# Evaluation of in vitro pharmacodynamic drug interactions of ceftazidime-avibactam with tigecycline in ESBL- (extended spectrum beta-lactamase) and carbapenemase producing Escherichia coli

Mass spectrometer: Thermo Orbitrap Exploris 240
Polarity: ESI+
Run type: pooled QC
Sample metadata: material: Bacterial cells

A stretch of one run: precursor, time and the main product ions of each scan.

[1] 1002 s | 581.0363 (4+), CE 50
[{167.8476, 29}, {169.0569, 31}, {228.4059, 100}, {228.4743, 32}, {396.1450, 38}, {409.0337, 37}, {1075.6310, 34}, {1990.4125, 33}]

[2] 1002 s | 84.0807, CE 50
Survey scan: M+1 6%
[{56.0493, 18}, {84.0807, 100}]

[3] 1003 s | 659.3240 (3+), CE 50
[{211.6990, 14}, {228.4173, 100}, {286.1431, 14}, {319.7464, 14}, {368.1129, 15}, {580.4792, 18}, {911.4531, 29}, {1293.3616, 19}]

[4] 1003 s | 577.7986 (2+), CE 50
[{158.3689, 31}, {179.6339, 41}, {228.4105, 100}, {694.3536, 37}, {976.7667, 37}]

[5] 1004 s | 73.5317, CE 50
[{41.4693, 16}, {46.0653, 22}, {56.0494, 100}, {56.0574, 27}, {57.0335, 49}]

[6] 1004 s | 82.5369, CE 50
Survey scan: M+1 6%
[{42.0339, 100}, {55.0543, 88}, {56.0496, 83}, {66.9894, 85}]

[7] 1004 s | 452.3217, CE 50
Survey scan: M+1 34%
[{55.7691, 25}, {56.0295, 22}, {97.2970, 24}, {110.0245, 21}, {116.6230, 22}, {228.4184, 100}, {387.8702, 21}, {409.5855, 24}]

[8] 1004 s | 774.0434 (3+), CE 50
[{228.3931, 13}, {228.4243, 100}, {306.0288, 11}, {370.4883, 10}, {378.1190, 9}, {402.1215, 10}, {753.0378, 19}, {1484.3362, 11}]

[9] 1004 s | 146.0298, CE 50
[{56.0495, 67}, {57.0334, 100}, {61.9610, 64}, {84.0809, 58}, {100.0220, 92}]

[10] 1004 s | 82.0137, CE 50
[{44.6381, 100}]

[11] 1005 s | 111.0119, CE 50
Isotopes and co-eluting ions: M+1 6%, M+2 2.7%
[{82.0525, 63}, {83.0602, 100}]

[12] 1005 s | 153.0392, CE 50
[{68.0164, 19}, {69.9831, 10}, {70.9796, 99}, {84.0112, 100}, {88.9903, 86}, {102.0217, 46}, {107.0005, 15}, {112.0059, 89}, {125.0385, 9}, {130.0165, 87}]

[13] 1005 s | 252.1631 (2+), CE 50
[{72.0803, 22}, {79.0744, 16}, {84.0805, 100}, {129.1027, 33}, {191.2580, 20}, {213.8163, 18}, {228.4064, 89}, {228.4382, 38}, {296.0109, 19}, {345.9281, 17}]

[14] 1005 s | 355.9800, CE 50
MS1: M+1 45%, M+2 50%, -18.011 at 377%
[{111.2794, 26}, {147.5737, 26}, {228.4127, 100}, {299.9220, 26}, {340.0830, 30}]

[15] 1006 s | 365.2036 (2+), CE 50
[{84.0808, 84}, {95.3144, 34}, {133.2413, 29}, {224.9086, 30}, {228.4218, 100}, {264.1821, 33}, {311.8021, 32}, {426.7174, 32}, {575.3304, 40}]

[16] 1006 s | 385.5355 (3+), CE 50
[{228.4064, 100}, {228.4351, 91}]

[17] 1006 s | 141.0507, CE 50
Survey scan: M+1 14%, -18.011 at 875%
[{72.0807, 100}, {83.4105, 48}, {96.4848, 46}]

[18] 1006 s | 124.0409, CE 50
[{41.9880, 51}, {64.9548, 30}, {74.9799, 37}, {83.0144, 100}, {124.0401, 67}]

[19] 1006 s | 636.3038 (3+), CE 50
[{154.4389, 12}, {228.4013, 100}, {228.4334, 99}, {249.1322, 12}, {796.9227, 13}]

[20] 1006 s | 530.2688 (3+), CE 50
[{185.3873, 40}, {214.7608, 53}, {228.4020, 75}, {228.4311, 100}, {345.1494, 44}, {1433.7533, 51}]

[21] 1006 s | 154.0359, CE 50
[{42.5330, 58}, {108.0806, 100}]

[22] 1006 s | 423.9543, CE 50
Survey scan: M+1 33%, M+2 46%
[{60.3461, 27}, {72.5797, 25}, {145.8788, 31}, {204.9545, 27}, {228.4019, 100}, {228.4338, 87}, {240.9546, 27}]

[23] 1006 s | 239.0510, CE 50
[{55.2058, 46}, {55.6543, 49}, {56.7412, 46}, {70.7435, 43}, {120.7792, 47}, {142.0355, 55}, {170.0302, 55}, {228.4053, 100}]

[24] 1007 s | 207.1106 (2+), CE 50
[{52.6562, 7}, {84.0445, 9}, {84.0807, 6}, {105.0714, 5}, {110.0715, 15}, {118.2222, 5}, {228.3937, 11}, {228.4245, 100}, {329.6153, 5}, {345.1022, 6}]

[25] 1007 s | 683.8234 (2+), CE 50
[{162.0805, 37}, {194.0376, 38}, {228.4048, 100}, {228.4347, 71}, {509.5935, 35}, {518.7057, 40}, {636.0589, 44}]

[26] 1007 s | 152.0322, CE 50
[{68.9819, 46}, {69.9827, 100}, {82.0138, 33}, {83.0143, 87}, {86.9926, 26}, {87.9934, 65}, {100.0242, 19}, {101.0254, 41}, {111.0095, 78}, {129.0202, 87}]

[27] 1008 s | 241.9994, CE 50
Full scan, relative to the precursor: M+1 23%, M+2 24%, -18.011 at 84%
[{59.9229, 40}, {84.0806, 100}, {190.9927, 39}, {225.1586, 55}]

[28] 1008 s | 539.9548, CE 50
[{70.0651, 66}, {73.0853, 27}, {80.4439, 25}, {84.0808, 35}, {147.2778, 24}, {228.4004, 82}, {228.4323, 100}]

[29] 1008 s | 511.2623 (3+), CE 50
[{228.4064, 100}, {279.6022, 56}, {539.0253, 56}, {738.3281, 51}, {1094.8076, 54}]

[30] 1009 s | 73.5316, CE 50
[{43.2505, 14}, {56.0494, 100}, {56.0575, 27}, {57.0335, 41}]
